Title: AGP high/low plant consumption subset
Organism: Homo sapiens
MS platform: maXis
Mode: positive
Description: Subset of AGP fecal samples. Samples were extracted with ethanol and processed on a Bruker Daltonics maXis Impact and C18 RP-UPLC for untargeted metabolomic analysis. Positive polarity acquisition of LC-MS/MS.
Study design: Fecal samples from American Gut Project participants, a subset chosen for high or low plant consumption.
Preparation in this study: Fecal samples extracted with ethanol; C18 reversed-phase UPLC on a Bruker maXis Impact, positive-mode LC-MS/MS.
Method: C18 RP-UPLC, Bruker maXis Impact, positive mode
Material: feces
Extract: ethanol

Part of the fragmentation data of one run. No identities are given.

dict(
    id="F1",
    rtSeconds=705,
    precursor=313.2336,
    m_z=[313.230,278.219,311.218,210.122,95.083,311.241,156.113,87.081,247.237,311.296,148.073,266.143,267.179,79.053,97.063,233.903,109.099],
    rel=[100,26,23,22,18,17,16,14,14,11,11,11,11,10,7,6,5]
)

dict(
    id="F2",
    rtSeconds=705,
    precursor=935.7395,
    m_z=[283.263,284.267,255.231,311.293,256.234,285.276,312.296,415.342,257.238,117.088,282.969],
    rel=[100,18,10,8,4,2,2,1,1,1,1]
)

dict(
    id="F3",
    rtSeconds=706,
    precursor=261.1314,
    m_z=[261.130,245.116,230.194,84.082,231.905,123.109,204.171,119.091,133.107,259.093,193.152,236.878],
    rel=[100,13,11,10,9,9,7,6,6,6,6,5]
)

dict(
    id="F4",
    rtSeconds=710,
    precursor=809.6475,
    m_z=[809.648,184.074,522.521,284.270,805.686,311.302,283.264,806.691,312.298,806.610,807.500,537.490,143.090,713.965,124.999,200.066,291.281,536.556],
    rel=[100,16,7,4,4,4,3,3,3,3,3,3,3,3,2,2,2,2]
)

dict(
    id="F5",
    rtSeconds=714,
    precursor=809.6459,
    m_z=[809.646,184.071,805.698,284.264,536.540,312.295,538.501,311.290,283.259,326.314,526.372,537.487,158.046,158.102,221.828,264.271,340.742,793.743],
    rel=[100,11,3,2,2,2,2,2,2,2,2,1,1,1,1,1,1,1]
)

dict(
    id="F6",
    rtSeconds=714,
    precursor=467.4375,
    m_z=[467.436,465.421,464.414,285.234,225.043,126.022,308.237,286.231,199.117,336.302,214.149,211.014,258.098,309.251,226.047,128.060,423.755,282.229],
    rel=[100,21,15,6,6,6,5,5,4,4,4,4,4,4,3,3,3,3]
)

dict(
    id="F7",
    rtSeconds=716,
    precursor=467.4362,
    m_z=[467.435,465.425,464.427,286.238,147.109,201.142,208.956,342.285,407.241,417.260,160.114,165.093,227.198,450.386,263.874,285.212,215.150,447.113],
    rel=[100,26,21,4,3,3,3,3,2,2,2,2,2,2,2,2,2,2]
)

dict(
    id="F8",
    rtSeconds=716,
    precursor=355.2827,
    m_z=[355.283,336.356,90.057,335.299,295.204,353.161,353.193,298.280,184.073,353.233,121.062,311.235,107.084,227.154,231.136,339.376,111.113,353.297],
    rel=[100,11,9,9,8,7,7,7,6,6,6,6,5,5,5,5,5,5]
)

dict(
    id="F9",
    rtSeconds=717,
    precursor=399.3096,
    m_z=[399.306,296.296,186.096,238.124,203.183,184.133,81.071,279.046,308.825,382.238,131.048,207.210,381.347,382.405,366.783,397.304,95.086,357.322],
    rel=[100,23,19,16,14,13,12,12,12,12,11,11,11,11,11,11,10,10]
)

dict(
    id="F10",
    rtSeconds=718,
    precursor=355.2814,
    m_z=[355.282,273.234,327.162,179.177,95.081,133.085,207.217,267.228,353.179,77.003,293.180,333.258,275.189,129.046,317.246,100.074,107.084,307.201],
    rel=[100,9,9,8,8,8,8,8,8,7,7,7,7,7,7,6,6,6]
)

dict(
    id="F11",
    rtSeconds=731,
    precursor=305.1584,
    m_z=[305.157,303.142,286.881,275.020,145.099,163.909,155.085,173.082,182.895,245.005,147.182],
    rel=[100,17,12,11,10,10,8,8,8,7,6]
)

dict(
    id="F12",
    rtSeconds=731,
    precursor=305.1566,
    m_z=[305.157,303.143,264.996,275.162,229.140,209.109,109.098,98.112,101.057,155.898,185.115,268.077,299.195,277.259,123.111,303.319],
    rel=[100,30,20,19,13,13,12,12,11,11,10,9,6,6,6,5]
)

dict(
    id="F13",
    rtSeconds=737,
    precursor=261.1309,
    m_z=[261.131,259.116,105.034,232.893,222.126,116.074],
    rel=[100,13,7,7,7,4]
)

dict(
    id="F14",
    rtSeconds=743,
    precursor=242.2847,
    m_z=[242.285,99.114,168.174,209.891,192.908],
    rel=[100,12,6,5,3]
)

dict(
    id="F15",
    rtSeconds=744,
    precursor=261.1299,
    m_z=[261.130,213.937,259.116,154.073,225.883,177.102,251.922,137.132,236.871,249.916,155.984],
    rel=[100,10,9,7,7,6,5,5,5,4,3]
)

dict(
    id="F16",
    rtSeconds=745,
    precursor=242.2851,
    m_z=[242.285,218.868,191.876,226.177,126.953,209.885],
    rel=[100,15,13,10,7,6]
)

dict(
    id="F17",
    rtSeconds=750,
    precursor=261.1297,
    m_z=[261.133,226.898,227.897,74.951,192.916,231.898,251.936,213.897,232.903,237.910,162.012,208.878,236.878,254.895,117.957,221.026],
    rel=[100,6,6,6,6,5,5,4,4,4,4,4,4,3,3,3]
)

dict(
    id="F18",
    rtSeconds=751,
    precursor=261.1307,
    m_z=[261.130,231.906,143.913,259.122,135.091,242.237,206.970,228.126,256.900,231.254,236.883],
    rel=[100,16,12,11,6,5,5,5,4,4,4]
)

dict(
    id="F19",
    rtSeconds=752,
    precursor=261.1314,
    m_z=[261.128,208.881,230.133,236.889,101.057,245.919,201.868,216.905,237.889,239.928,246.903,190.874,202.090],
    rel=[100,24,14,13,13,11,10,9,9,6,6,6,5]
)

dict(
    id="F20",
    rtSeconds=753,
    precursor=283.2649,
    m_z=[259.894,89.056,226.892,233.916,144.011,200.850,247.216,149.140,208.869,247.240,265.182,276.887,261.867,231.179,182.094,150.136,190.870,218.870],
    rel=[100,25,18,18,15,15,13,13,13,13,13,13,12,12,12,11,11,11]
)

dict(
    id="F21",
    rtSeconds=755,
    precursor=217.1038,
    m_z=[217.103,171.058,191.060,192.972,92.901,151.937,192.956,133.931,192.911,210.931,136.097,131.972,93.067],
    rel=[100,15,15,13,12,12,12,11,10,6,6,5,3]
)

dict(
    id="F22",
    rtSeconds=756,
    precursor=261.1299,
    m_z=[261.130,226.891,166.070,239.067,215.979,231.900,194.958,148.089,167.130,233.146,187.006,84.080,111.087,255.037,170.936,198.954,85.942,251.909],
    rel=[100,14,14,14,13,13,12,12,11,10,9,9,7,6,6,6,6,5]
)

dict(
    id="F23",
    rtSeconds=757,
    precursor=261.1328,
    m_z=[261.129,237.998,117.957,237.940,238.838,146.093,215.094,238.923,134.061,148.087,205.878,198.892,236.855,208.881,169.937,259.096,190.869,194.011],
    rel=[100,22,19,19,18,17,17,16,15,15,15,14,13,12,11,11,11,11]
)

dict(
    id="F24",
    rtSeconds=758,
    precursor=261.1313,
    m_z=[261.128,259.120,195.971,238.010,115.978,231.898,148.084,210.899,232.088,218.967,142.932,254.881,258.898,116.986,228.896,113.962,236.879,185.015],
    rel=[100,25,19,18,18,18,17,17,16,15,14,14,12,12,12,10,10,8]
)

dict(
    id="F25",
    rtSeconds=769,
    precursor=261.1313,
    m_z=[261.134,212.001,254.883,228.911,186.936,233.043,115.977,218.035,154.965,245.129,131.960,165.031,222.887],
    rel=[100,13,13,12,12,12,10,10,10,9,8,6,6]
)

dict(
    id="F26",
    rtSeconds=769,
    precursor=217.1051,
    m_z=[217.103,182.956,105.045,211.042,175.974,186.933,174.988,90.946,169.951,109.058],
    rel=[100,18,15,12,11,11,10,8,8,4]
)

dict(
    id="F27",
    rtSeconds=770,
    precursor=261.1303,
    m_z=[261.131,214.931,208.880,226.890,225.080,161.131,236.882,238.076,141.955,213.974,241.886,244.166,252.886,255.923,233.043,219.936,254.958,170.940],
    rel=[100,27,21,17,15,15,14,14,12,11,10,9,9,9,8,8,8,8]
)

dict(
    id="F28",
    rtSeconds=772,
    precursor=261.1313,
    m_z=[261.131,237.942,155.981,259.089,139.971,216.932,132.902,195.013,190.938,116.932,237.975,159.970,220.994,256.922,225.036],
    rel=[100,31,19,15,15,15,14,13,12,12,12,11,10,9,7]
)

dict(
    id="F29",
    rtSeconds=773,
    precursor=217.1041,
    m_z=[217.105,81.072,130.999,163.041,172.947,201.015,176.978,165.032,192.956,131.969,129.968,139.013],
    rel=[100,10,10,10,9,9,8,7,7,6,6,6]
)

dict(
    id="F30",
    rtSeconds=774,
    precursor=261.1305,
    m_z=[261.129,236.914,87.046,239.957,84.007,195.875,175.983,234.936,180.887,181.016,259.113,107.047,83.083,238.052,255.905,256.025,147.074,231.891],
    rel=[100,12,11,10,10,10,9,9,8,8,8,7,7,7,6,5,5,4]
)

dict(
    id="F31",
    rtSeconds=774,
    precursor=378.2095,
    m_z=[355.193,356.195,335.165,337.182,227.208,199.882,316.865,183.038,213.913,314.850,103.036,378.212,83.047,150.938,238.867,252.884,333.000,349.186],
    rel=[100,45,41,36,25,21,18,17,17,14,13,13,12,12,12,12,12,12]
)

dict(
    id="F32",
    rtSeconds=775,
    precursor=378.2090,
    m_z=[355.193,335.167,353.180,338.177,352.912,356.195,330.818,333.176,122.992,336.176,257.087,267.896,315.146,332.852,352.818,334.188,116.964,333.149],
    rel=[100,40,23,17,15,12,11,10,9,8,8,8,8,8,8,7,7,7]
)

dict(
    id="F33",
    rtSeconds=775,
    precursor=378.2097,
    m_z=[355.194,335.167,356.197,334.155,337.176,155.012,330.827,353.197,201.026,345.027,330.943,344.401,354.201,358.302,278.830,250.041,321.835,375.233],
    rel=[100,36,35,23,18,16,15,14,12,10,10,10,10,10,9,9,9,9]
)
